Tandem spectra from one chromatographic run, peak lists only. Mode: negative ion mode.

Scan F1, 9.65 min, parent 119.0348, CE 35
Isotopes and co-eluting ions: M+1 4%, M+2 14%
59.014 999

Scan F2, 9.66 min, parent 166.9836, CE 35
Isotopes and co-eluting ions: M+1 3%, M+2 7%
120.941 554
138.952 759
148.973 999
166.983 836

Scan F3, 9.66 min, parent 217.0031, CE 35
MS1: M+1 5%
59.014 999
71.058 73
174.992 182
200.992 64
217.002 95

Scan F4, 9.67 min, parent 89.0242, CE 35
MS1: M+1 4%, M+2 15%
50.356 436
57.129 413
58.550 412
61.859 546
66.426 504
89.024 999

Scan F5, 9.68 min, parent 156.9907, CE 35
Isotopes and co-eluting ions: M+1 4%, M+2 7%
59.014 999

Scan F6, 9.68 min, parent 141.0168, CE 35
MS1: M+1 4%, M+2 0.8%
59.014 999

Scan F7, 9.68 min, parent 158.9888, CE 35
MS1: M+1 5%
59.014 999
60.017 26
61.018 40

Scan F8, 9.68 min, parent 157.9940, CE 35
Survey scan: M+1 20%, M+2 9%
59.014 999
60.017 266

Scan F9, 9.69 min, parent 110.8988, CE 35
51.272 868
51.370 999
53.134 853
54.276 831
55.899 814
60.508 909
69.365 962
69.537 903
78.160 950
80.419 989
89.554 955

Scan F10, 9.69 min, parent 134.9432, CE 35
59.013 999
59.018 416
64.075 409
99.925 626
129.085 431
133.173 444

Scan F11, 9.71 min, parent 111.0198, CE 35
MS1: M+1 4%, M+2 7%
63.406 338
75.689 356
95.869 354
98.329 366
106.613 374
111.019 999

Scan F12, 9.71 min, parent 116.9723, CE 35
51.972 517
51.980 577
59.013 999
69.001 623
75.008 796
85.959 590
99.925 617

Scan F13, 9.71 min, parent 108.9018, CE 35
50.507 869
52.566 722
71.703 999
89.483 737

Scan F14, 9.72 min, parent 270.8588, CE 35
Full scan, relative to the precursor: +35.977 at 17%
59.014 999
72.104 557
78.882 555
94.011 569
104.995 589
168.911 542
170.890 563
197.091 592

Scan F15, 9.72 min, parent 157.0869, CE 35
59.014 999

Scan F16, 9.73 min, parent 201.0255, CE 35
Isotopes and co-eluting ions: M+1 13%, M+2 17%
59.014 999
65.892 185
72.023 182
89.044 194
93.973 202
121.862 196
147.873 200

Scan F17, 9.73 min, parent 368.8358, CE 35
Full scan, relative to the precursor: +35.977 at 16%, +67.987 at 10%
59.013 928
93.926 652
118.075 770
130.143 848
132.946 999
143.890 728
288.728 834
340.328 770
353.900 737
356.322 757

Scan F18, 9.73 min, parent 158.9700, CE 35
59.014 999
60.017 39
60.993 24
61.018 46

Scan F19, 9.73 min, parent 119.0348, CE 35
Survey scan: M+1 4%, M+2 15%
59.014 999

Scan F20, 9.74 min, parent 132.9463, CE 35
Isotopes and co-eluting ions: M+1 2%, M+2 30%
59.014 999
66.017 174
71.013 580
115.003 300

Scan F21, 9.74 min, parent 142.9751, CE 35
59.014 999
60.017 26
80.916 64
108.973 22
136.144 23

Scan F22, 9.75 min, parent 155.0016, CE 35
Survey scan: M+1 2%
59.014 999
76.970 24

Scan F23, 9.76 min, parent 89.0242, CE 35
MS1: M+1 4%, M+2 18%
51.775 382
51.841 334
58.365 363
76.450 382
89.024 999

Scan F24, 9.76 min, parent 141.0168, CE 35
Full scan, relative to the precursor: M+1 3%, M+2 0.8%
59.014 999

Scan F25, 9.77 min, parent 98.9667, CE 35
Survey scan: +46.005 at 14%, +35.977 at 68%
50.267 247
54.134 175
54.906 165
55.586 189
59.013 465
60.480 197
60.993 999

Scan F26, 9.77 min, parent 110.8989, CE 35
50.514 869
53.594 868
66.034 926
66.799 931
75.141 999
92.612 987
101.570 912
107.893 929

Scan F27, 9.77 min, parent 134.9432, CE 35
59.013 999
109.039 601
123.897 475

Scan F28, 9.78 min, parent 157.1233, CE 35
59.014 999

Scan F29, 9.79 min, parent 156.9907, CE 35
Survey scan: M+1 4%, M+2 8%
59.014 999

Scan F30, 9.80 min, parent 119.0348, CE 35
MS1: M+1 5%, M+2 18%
59.014 999

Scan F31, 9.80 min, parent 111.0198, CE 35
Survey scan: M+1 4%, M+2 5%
53.154 702
55.103 622
57.388 602
57.568 584
59.229 591
111.019 999

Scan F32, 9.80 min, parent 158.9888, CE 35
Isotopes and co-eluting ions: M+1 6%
59.014 999
61.018 69

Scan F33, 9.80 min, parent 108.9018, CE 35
50.889 688
55.179 826
56.146 773
65.058 898
73.595 999
78.450 762
96.930 730

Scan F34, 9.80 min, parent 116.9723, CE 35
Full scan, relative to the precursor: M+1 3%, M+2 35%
59.013 999
73.029 367
75.008 344
99.925 382
105.896 343

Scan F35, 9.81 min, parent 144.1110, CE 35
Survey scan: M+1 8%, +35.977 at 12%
50.102 310
51.648 432
58.463 334
60.017 445
61.988 999
68.351 354
68.589 412
116.332 344
131.299 384
138.336 457

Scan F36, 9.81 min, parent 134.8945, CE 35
59.013 769
89.041 401
99.925 690
134.894 999

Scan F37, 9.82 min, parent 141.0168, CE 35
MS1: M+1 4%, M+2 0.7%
59.014 999

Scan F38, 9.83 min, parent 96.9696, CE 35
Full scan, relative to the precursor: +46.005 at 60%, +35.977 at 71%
60.993 766
73.897 55
78.959 999
96.969 67

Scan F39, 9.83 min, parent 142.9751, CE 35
51.827 23
59.014 999
60.712 24
76.154 27
76.351 28
77.228 24
80.917 50
87.698 27
124.238 22

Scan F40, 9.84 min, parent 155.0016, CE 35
59.014 999

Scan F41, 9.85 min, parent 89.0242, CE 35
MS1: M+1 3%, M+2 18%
52.606 338
55.948 372
60.578 332
68.627 433
72.855 350
73.912 357
85.191 390
85.699 401
89.024 999

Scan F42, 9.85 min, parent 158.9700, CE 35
59.014 999
60.017 37
61.018 67

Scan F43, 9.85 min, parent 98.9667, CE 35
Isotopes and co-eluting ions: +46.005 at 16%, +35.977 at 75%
59.013 516
60.993 999
79.894 260
83.499 251

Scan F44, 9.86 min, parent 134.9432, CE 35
51.044 587
59.013 999
60.984 480
90.881 587
90.980 517
99.925 695
112.104 443
116.139 543

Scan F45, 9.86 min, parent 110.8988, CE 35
53.540 940
55.930 999
62.129 982
69.593 841
95.344 892
97.869 840

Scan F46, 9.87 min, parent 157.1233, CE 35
59.014 999

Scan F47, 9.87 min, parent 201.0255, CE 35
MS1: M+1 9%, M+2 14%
59.014 999
59.786 204
61.297 174
63.472 162
77.342 165
80.143 169
82.173 171
83.599 176
100.421 156
102.846 166
104.149 176
105.053 171
173.556 181

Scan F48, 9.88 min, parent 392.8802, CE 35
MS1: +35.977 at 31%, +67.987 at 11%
59.014 999
74.913 199
77.888 198
149.986 246
149.999 265
150.017 225
156.990 347
185.995 239
203.892 210
252.973 240
254.042 216

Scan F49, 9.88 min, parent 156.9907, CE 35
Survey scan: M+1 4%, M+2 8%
59.014 999

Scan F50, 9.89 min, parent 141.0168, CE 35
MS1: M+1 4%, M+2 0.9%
59.014 999

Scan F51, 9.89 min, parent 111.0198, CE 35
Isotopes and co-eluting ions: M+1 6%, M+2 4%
76.111 512
85.509 450
86.500 462
89.923 503
111.020 999

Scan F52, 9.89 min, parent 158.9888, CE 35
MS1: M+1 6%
59.014 999
60.017 28
60.993 31
61.018 66

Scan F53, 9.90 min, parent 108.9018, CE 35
56.312 818
59.043 776
91.662 770
106.558 999

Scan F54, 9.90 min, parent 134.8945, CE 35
59.013 944
60.032 347
78.054 322
88.064 415
99.925 480
107.036 387
109.126 308
134.894 999

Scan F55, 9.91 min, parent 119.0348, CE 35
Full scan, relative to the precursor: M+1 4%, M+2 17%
59.014 999

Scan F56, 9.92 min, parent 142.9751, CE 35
59.014 999
64.235 22
80.916 29
87.406 25
88.805 23
101.329 30
138.311 26

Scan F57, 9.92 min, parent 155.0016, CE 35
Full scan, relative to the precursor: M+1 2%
59.014 999

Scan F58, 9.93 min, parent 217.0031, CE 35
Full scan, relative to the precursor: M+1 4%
59.014 999
89.870 71
109.074 74
174.992 259
217.003 87

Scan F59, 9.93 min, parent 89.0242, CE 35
53.356 470
54.041 534
57.750 615
77.397 526
80.998 574
82.137 528
89.024 999

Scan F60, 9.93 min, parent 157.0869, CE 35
59.014 999

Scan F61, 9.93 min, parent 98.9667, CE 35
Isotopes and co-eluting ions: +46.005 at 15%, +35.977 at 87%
59.013 514
60.993 999
61.829 221
71.974 229
72.874 247
89.602 264

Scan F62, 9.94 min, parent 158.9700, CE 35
59.014 999
60.017 30
61.018 53

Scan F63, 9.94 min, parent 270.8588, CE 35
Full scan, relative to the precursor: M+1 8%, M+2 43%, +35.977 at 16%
53.897 598
59.013 999
65.023 524
72.000 639
150.009 894

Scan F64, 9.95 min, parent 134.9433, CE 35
59.013 999
91.030 561
99.925 930
127.133 711
128.017 591

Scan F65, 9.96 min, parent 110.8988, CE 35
60.758 997
90.419 832
90.915 999

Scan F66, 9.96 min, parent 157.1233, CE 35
59.014 999

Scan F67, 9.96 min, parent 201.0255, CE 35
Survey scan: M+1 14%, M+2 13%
57.123 190
59.014 999
65.802 190
94.973 188
98.389 214
104.471 230
119.165 209
124.567 236
138.571 185
139.675 202
151.914 193
173.434 210

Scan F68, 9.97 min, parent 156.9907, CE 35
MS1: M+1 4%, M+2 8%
59.014 999

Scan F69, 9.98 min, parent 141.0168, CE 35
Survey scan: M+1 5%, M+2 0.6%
59.014 999

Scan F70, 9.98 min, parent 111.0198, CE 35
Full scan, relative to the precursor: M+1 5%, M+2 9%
50.113 274
51.148 287
58.864 267
63.129 266
89.013 307
111.019 999

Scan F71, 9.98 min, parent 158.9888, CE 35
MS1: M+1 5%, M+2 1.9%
59.014 999
60.017 41
61.018 61

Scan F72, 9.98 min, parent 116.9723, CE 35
59.013 686
61.918 352
75.008 378
99.925 999

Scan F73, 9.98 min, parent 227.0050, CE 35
53.907 53
59.014 999
148.973 102
166.983 219

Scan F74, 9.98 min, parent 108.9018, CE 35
53.526 933
55.765 919
69.046 902
106.824 999

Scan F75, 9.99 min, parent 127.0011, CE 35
59.014 999
64.069 134
85.869 166
97.902 132
99.996 136

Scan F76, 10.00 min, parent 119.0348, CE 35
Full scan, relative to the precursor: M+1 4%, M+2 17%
59.014 999

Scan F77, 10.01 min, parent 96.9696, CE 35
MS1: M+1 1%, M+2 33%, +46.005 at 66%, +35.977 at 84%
60.993 570
66.068 67
78.959 999

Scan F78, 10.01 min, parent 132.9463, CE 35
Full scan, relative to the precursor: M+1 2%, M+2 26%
59.013 999
71.013 298
80.963 137
115.003 265

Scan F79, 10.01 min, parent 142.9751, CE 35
59.014 999
61.018 23
80.916 53
99.006 24

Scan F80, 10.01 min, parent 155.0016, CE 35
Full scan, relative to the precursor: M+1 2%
59.014 999

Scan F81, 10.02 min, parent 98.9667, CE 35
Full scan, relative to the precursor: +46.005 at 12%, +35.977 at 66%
59.013 628
60.993 999
73.996 207
75.875 228
94.911 254

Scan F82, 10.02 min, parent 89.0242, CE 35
59.923 365
72.912 398
76.897 404
89.024 999

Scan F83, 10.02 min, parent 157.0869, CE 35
59.014 999

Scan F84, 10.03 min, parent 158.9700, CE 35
59.014 999
60.017 27
61.018 37

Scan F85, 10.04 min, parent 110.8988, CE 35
56.556 905
70.394 916
72.998 893
77.737 979
79.852 829
81.648 937
91.949 998
106.629 999
108.673 891

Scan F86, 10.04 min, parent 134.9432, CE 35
54.027 459
59.013 999
61.986 489
116.109 606

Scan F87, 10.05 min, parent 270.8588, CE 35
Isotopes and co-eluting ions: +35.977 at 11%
57.961 556
59.013 999
65.042 598
71.057 644
111.087 521
132.946 585
172.133 643
191.819 622
226.093 571
235.053 702
248.805 625

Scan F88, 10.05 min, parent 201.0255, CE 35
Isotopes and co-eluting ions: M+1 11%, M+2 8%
52.937 308
59.013 999
66.909 359
91.001 332

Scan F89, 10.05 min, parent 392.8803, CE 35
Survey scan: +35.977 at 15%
59.014 999
113.004 171
136.892 178
156.991 216
213.196 153
254.946 205
258.004 162
262.042 151
280.748 159
287.138 147

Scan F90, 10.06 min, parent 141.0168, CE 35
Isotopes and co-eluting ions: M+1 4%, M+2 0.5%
59.014 999

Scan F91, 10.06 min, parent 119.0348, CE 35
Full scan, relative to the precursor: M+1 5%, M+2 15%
59.014 999

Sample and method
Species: Vibrio cholerae
MS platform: Thermo Fusion Orbitrap
Study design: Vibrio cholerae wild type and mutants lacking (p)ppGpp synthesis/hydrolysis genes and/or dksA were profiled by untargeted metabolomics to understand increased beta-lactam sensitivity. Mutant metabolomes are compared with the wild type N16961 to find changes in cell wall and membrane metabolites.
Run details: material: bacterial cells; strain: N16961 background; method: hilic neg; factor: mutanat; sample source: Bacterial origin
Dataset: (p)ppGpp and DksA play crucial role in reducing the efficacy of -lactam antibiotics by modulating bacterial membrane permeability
